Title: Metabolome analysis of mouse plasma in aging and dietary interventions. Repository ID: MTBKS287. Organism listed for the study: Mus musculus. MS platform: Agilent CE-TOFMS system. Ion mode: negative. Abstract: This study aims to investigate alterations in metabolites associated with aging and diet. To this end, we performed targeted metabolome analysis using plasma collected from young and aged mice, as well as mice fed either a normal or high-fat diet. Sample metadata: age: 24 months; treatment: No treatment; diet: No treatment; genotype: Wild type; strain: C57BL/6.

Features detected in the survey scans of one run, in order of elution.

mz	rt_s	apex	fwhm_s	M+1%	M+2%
61.940	1132	1.5e3	16	-	-
92.460	1133	1.8e3	7	-	-
121.651	1134	1.7e3	5	-	-
60.185	1135	7.4e3	79	-	-
61.629	1135	1.7e3	5	-	-
92.133	1135	8.6e3	17	-	-
61.857	1135	1.4e3	10	-	-
92.173	1136	4.2e3	5	-	-
682.022	1137	2.0e3	27	-	-
60.411	1138	4.6e3	8	-	-
58.529	1139	3.1e3	7	-	-
61.218	1139	2.4e3	10	-	-
137.044	1139	1.6e3	25	-	-
120.244	1140	6.0e3	11	-	-
58.892	1140	4.2e3	8	-	-
194.984	1140	1.7e3	11	-	-
91.039	1141	2.8e3	4	-	-
118.502	1141	2.1e3	7	-	-
92.438	1141	2.0e3	7	-	-
61.729	1141	1.7e3	4	-	-
96.975	1142	1.5e3	4	-	-
60.827	1143	2.9e3	5	-	-
124.040	1143	1.5e3	7	-	-
121.831	1143	1.5e3	6	-	-
60.212	1144	6.6e3	5	-	-
121.177	1144	2.8e3	13	-	-
62.032	1144	2.3e3	5	-	-
696.027	1144	1.6e3	50	-	-
106.018	1144	1.4e3	7	-	-
121.973	1145	1.4e3	7	-	-
120.863	1145	2.9e3	4	-	-
123.990	1145	2.3e3	17	-	-
117.973	1145	1.7e3	9	-	-
59.951	1146	7.9e3	5	-	-
58.728	1146	4.5e3	10	-	-
60.167	1147	7.7e3	13	-	-
58.471	1147	1.8e3	4	-	-
144.992	1147	1.5e3	9	-	-
120.646	1147	3.6e3	7	-	-
92.192	1149	3.8e3	7	-	-
118.490	1149	1.9e3	7	-	-
106.022	1149	1.7e3	39	-	-
59.793	1150	1.1e4	5	-	-
60.506	1150	4.1e3	5	-	-
60.855	1150	2.9e3	9	-	-
96.970	1151	1.7e3	9	-	-
61.715	1151	1.6e3	7	-	-
155.005	1151	1.5e3	9	-	-
73.029	1151	1.4e3	5	-	-
120.754	1152	3.2e3	9	-	-
120.192	1153	8.0e3	7	-	-
61.423	1153	1.9e3	7	-	-
58.968	1153	4.5e3	11	-	-
121.619	1153	1.8e3	5	-	-
58.817	1154	4.3e3	5	-	-
92.219	1154	3.5e3	8	-	-
61.542	1154	1.8e3	5	-	-
123.994	1155	2.1e3	6	-	-
194.984	1155	1.7e3	6	-	-
60.791	1155	3.0e3	8	-	-
60.655	1156	3.6e3	7	-	-
120.978	1157	2.7e3	6	-	-
121.362	1157	2.1e3	6	-	-
59.914	1157	8.3e3	6	-	-
118.934	1157	1.9e3	4	-	-
120.244	1158	6.1e3	7	-	-
134.048	1159	1.9e3	5	-	-
155.000	1159	1.4e3	5	-	-
60.122	1159	9.4e3	10	-	-
58.830	1159	4.2e3	5	-	-
120.819	1159	3.0e3	5	-	-
58.848	1160	4.3e3	11	-	-
61.711	1160	1.5e3	5	-	-
59.874	1161	9.1e3	5	-	-
118.478	1161	2.0e3	6	-	-
58.653	1161	4.2e3	5	-	-
91.034	1162	1.4e3	7	-	-
60.149	1163	7.4e3	11	-	-
92.415	1163	1.9e3	5	-	-
121.690	1163	1.7e3	5	-	-
106.022	1163	1.7e3	24	-	-
144.992	1163	1.6e3	38	-	-
92.561	1163	1.4e3	3	-	-
60.583	1165	3.8e3	6	-	-
61.647	1165	1.6e3	9	-	-
92.148	1165	8.1e3	9	-	-
60.167	1165	7.2e3	15	-	-
61.884	1166	1.4e3	5	-	-
75.980	1167	2.1e3	71	-	-
155.005	1167	1.5e3	20	-	-
92.342	1167	2.4e3	6	-	-
118.959	1168	1.9e3	5	-	-
92.192	1169	3.7e3	15	-	-
77.997	1170	2.4e3	5	-	-
121.882	1170	1.5e3	9	-	-
60.710	1171	3.3e3	6	-	-
60.655	1171	3.5e3	4	-	-
61.834	1171	1.5e3	5	-	-
121.138	1172	3.1e3	13	-	-
194.989	1172	1.5e3	16	-	-
137.044	1172	1.4e3	19	-	-
120.640	1173	3.7e3	7	-	-
118.579	1173	1.9e3	5	-	-
61.738	1173	1.5e3	7	-	-
59.852	1173	9.6e3	5	-	-
58.697	1173	4.4e3	6	-	-
58.839	1173	4.2e3	7	-	-
121.972	1173	1.4e3	5	-	-
118.275	1174	2.2e3	4	-	-
92.393	1174	2.0e3	5	-	-
118.484	1174	1.9e3	6	-	-
92.477	1174	1.7e3	3	-	-
120.244	1175	6.4e3	10	-	-
61.674	1175	1.7e3	7	-	-
137.048	1175	1.6e3	11	-	-
121.921	1175	1.5e3	5	-	-
58.875	1175	4.3e3	8	-	-
118.541	1175	1.9e3	4	-	-
120.665	1177	3.4e3	4	-	-
61.113	1177	2.8e3	7	-	-
62.025	1177	2.5e3	5	-	-
121.587	1177	1.7e3	7	-	-
96.974	1177	1.6e3	20	-	-
61.638	1177	1.5e3	4	-	-
119.721	1178	1.1e4	7	-	-
61.091	1178	3.4e3	29	-	-
61.346	1178	2.1e3	9	-	-
121.857	1178	1.5e3	9	-	-
61.255	1179	2.2e3	3	-	-
61.756	1179	1.7e3	5	-	-
60.149	1180	7.3e3	8	-	-
58.608	1180	4.0e3	5	-	-
121.356	1180	2.1e3	5	-	-
59.951	1181	8.0e3	11	-	-
120.282	1181	5.9e3	4	-	-
123.990	1181	2.1e3	11	-	-
92.483	1181	1.8e3	8	-	-
118.326	1182	2.2e3	4	-	-
121.247	1183	2.4e3	3	-	-
118.782	1183	1.8e3	6	-	-
120.359	1184	5.0e3	5	-	-
92.134	1184	8.1e3	15	-	-
60.185	1184	6.8e3	16	-	-
58.946	1184	4.7e3	6	-	-
120.653	1184	3.5e3	4	-	-
120.972	1184	2.9e3	5	-	-
62.030	1184	2.4e3	10	-	-
61.857	1184	1.4e3	8	-	-
60.167	1185	7.2e3	11	-	-
92.438	1185	1.9e3	5	-	-
118.883	1185	1.8e3	5	-	-
61.638	1185	1.7e3	3	-	-
60.122	1186	9.1e3	9	-	-
118.635	1186	1.9e3	6	-	-
118.313	1186	2.2e3	9	-	-
60.089	1187	1.0e4	9	-	-
137.044	1187	1.6e3	15	-	-
73.030	1187	1.5e3	79	-	-
60.208	1188	6.4e3	5	-	-
61.528	1188	1.8e3	7	-	-
96.970	1188	1.6e3	36	-	-
120.806	1190	3.3e3	6	-	-
119.989	1191	7.0e3	6	-	-
59.960	1192	7.6e3	5	-	-
62.029	1192	2.5e3	6	-	-
75.980	1192	2.1e3	53	-	-
58.938	1193	4.7e3	4	-	-
123.991	1194	2.0e3	25	-	-
92.148	1194	8.1e3	7	-	-
92.393	1194	2.1e3	6	-	-
89.025	1194	1.5e3	17	-	-
59.816	1195	1.0e4	4	-	-
58.660	1195	4.2e3	5	-	-
60.203	1196	6.6e3	9	-	-
120.896	1196	2.6e3	8	-	-
194.984	1196	1.6e3	18	-	-
61.793	1196	1.5e3	8	-	-
120.442	1196	4.6e3	3	-	-
60.538	1196	4.0e3	6	-	-
92.365	1196	2.2e3	8	-	-
60.674	1197	3.3e3	6	-	-
59.892	1198	8.5e3	7	-	-
60.402	1198	4.8e3	5	-	-
61.114	1198	2.9e3	5	-	-
58.830	1200	4.2e3	4	-	-
61.091	1200	3.4e3	12	-	-
61.401	1200	2.0e3	8	-	-
696.027	1200	1.5e3	92	-	-
59.883	1201	8.8e3	9	-	-
60.632	1201	3.6e3	6	-	-
134.044	1201	2.5e3	234	-	-
61.173	1201	2.4e3	3	-	-
92.382	1201	2.1e3	5	-	-
106.018	1201	1.6e3	7	-	-
59.825	1202	9.7e3	7	-	-
120.359	1202	5.3e3	9	-	-
118.136	1203	2.1e3	8	-	-
92.415	1203	2.1e3	8	-	-
286.055	1203	1.6e3	16	-	-
91.037	1204	1.9e3	14	-	-
